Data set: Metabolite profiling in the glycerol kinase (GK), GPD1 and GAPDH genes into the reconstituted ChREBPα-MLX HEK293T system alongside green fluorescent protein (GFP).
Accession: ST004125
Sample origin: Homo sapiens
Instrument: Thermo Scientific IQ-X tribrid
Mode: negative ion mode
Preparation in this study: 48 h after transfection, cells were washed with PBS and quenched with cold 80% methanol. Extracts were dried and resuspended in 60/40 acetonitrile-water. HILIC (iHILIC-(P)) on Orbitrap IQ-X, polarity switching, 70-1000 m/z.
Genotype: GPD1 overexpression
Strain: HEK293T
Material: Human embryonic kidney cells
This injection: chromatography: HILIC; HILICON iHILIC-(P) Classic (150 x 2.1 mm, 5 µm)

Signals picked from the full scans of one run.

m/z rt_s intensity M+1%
789.445 569 4.5e4 -
85.004 569 4.2e4 -
576.946 569 4.1e4 55
561.945 569 3.8e4 -
126.496 569 3.8e4 -
255.233 569 3.8e4 -
91.040 569 3.3e4 -
135.045 569 3.2e4 -
312.464 569 3.2e4 27
276.981 569 3.0e4 -
84.009 569 3.0e4 -
88.004 569 3.0e4 -
158.925 569 3.0e4 -
800.430 569 2.8e4 64
583.915 569 2.5e4 -
99.989 569 2.5e4 -
260.862 569 2.5e4 -
131.989 569 2.4e4 -
476.990 569 2.2e4 -
292.967 569 2.0e4 -
283.465 569 1.9e4 -
117.004 569 1.8e4 -
76.991 569 1.8e4 -
73.029 569 1.8e4 -
525.463 569 1.7e4 -
103.040 569 1.6e4 -
87.045 569 1.5e4 -
271.965 569 1.5e4 -
94.030 569 1.5e4 -
75.995 569 1.4e4 -
136.949 569 1.4e4 -
146.046 570 1.5e5 5
393.072 570 1.3e5 14
112.986 570 1.2e5 -
80.965 570 6.8e4 -
82.030 570 3.6e4 -
131.035 570 2.5e4 -
190.036 570 2.0e4 -
72.009 570 1.5e4 -
116.900 570 1.5e4 -
98.967 571 1.1e5 -
96.009 571 8.3e4 -
346.056 571 5.9e4 12
116.035 571 4.6e4 -
415.520 571 4.5e4 -
349.054 571 3.2e4 -
832.048 571 3.0e4 -
609.087 571 2.2e4 -
75.771 571 2.0e4 -
631.057 571 1.8e4 -
697.162 571 1.8e4 -
178.051 571 1.7e4 -
75.772 571 1.6e4 -
302.010 571 1.6e4 -
88.988 573 1.5e5 -
151.038 573 1.3e5 -
130.033 573 1.1e5 -
607.173 573 6.6e4 -
288.959 573 5.3e4 -
111.020 573 4.3e4 -
713.950 573 3.4e4 -
105.019 573 2.7e4 -
166.975 573 2.7e4 -
262.963 573 2.1e4 -
210.982 573 1.7e4 -
691.981 573 1.6e4 -
108.038 573 1.5e4 -
226.942 574 6.8e4 -
569.238 574 5.5e4 -
289.995 574 5.2e4 -
125.024 574 4.7e4 -
210.972 574 2.9e4 -
194.906 574 2.5e4 -
218.013 574 2.4e4 -
124.007 574 2.3e4 -
187.025 574 2.2e4 -
287.963 574 1.6e4 -
222.942 574 1.5e4 -
154.966 576 1.7e5 -
338.066 576 6.7e4 -
284.911 576 4.3e4 -
309.506 576 3.7e4 -
244.997 576 2.4e4 -
742.067 578 1.8e5 25
852.107 578 3.0e4 -
403.555 578 3.0e4 32
620.020 578 2.5e4 -
382.550 578 2.4e4 -
128.038 578 2.0e4 -
840.036 578 1.7e4 -
356.990 578 1.6e4 -
79.957 579 1.8e5 -
96.962 579 1.5e5 -
174.937 579 8.0e4 -
97.959 579 6.3e4 -
96.964 579 6.0e4 -
96.956 579 4.0e4 -
194.936 579 3.8e4 -
603.956 579 2.0e4 -
387.035 581 8.0e4 13
195.927 581 7.1e4 -
232.883 581 6.1e4 -
134.916 581 5.1e4 -
289.068 581 4.9e4 -
176.917 581 4.9e4 -
271.057 581 4.9e4 8
216.909 581 3.8e4 -
643.116 581 3.4e4 26
118.942 581 3.0e4 -
321.055 581 1.8e4 36
402.011 582 2.2e5 12
194.917 582 3.7e4 -
499.978 582 3.6e4 -
686.042 582 2.4e4 -
243.018 582 1.9e4 -
293.534 584 4.4e4 -
134.895 584 4.2e4 -
196.885 584 2.8e4 -
252.915 584 1.8e4 -
275.088 585 1.4e5 11
116.929 585 3.0e4 -
124.007 585 2.0e4 -
194.906 585 1.9e4 -
136.892 585 1.5e4 -
243.062 588 4.0e4 -
129.015 588 1.7e4 -
85.031 588 1.7e4 -
173.000 590 3.9e4 -
173.016 590 3.6e4 -
129.024 590 3.4e4 -
172.998 590 1.7e4 -
173.020 590 1.4e4 -
229.047 592 2.4e5 8
649.100 592 7.7e4 24
633.125 592 4.7e4 -
132.030 592 2.4e4 -
353.005 592 1.8e4 -
130.033 592 1.4e4 -
166.975 593 1.5e5 3
306.067 593 7.3e4 23
371.538 598 1.7e5 8
744.084 598 1.4e5 28
372.040 598 3.6e4 36
825.141 598 1.8e4 -
73.029 598 1.8e4 -
128.038 598 1.7e4 -
250.973 598 1.4e4 -
231.000 599 1.8e5 14
74.025 599 1.8e5 -
217.016 599 1.6e5 7
405.016 599 1.5e5 23
168.999 599 1.0e5 10
293.997 599 8.6e4 -
114.996 599 8.5e4 -
126.989 599 7.6e4 14
74.994 599 7.0e4 13
228.975 599 6.2e4 -
372.971 599 4.6e4 12
216.020 599 3.9e4 -
95.006 599 3.8e4 -
154.999 599 3.7e4 -
273.010 599 3.6e4 -
255.995 599 3.4e4 17
426.985 599 3.1e4 37
597.043 599 3.1e4 -
167.991 599 2.9e4 -
237.984 599 2.3e4 -
391.032 599 2.2e4 -
246.977 599 2.0e4 -
502.993 599 2.0e4 -
96.977 599 1.9e4 -
151.984 599 1.8e4 -
252.969 599 1.8e4 -
130.999 599 1.7e4 -
425.003 599 1.7e4 -
268.955 599 1.7e4 -
191.720 599 1.6e4 -
99.989 599 1.5e4 -
421.002 599 1.5e4 -
127.494 599 1.5e4 -
190.322 599 1.5e4 -
310.966 599 1.4e4 -
117.004 599 1.4e4 -
111.004 601 3.4e4 -
465.982 601 2.2e4 -
191.038 601 2.2e4 -
243.472 601 1.7e4 -
354.061 601 1.4e4 -
275.017 602 1.9e5 6
137.005 602 1.9e4 -
273.002 604 2.3e4 -
535.084 605 8.9e4 42
356.387 607 2.4e4 48
290.968 608 7.5e4 -
402.995 610 1.9e5 10
111.020 610 1.8e5 5
273.465 610 1.4e5 29
252.961 610 1.2e5 -
547.936 610 6.1e4 27
392.903 610 5.9e4 17
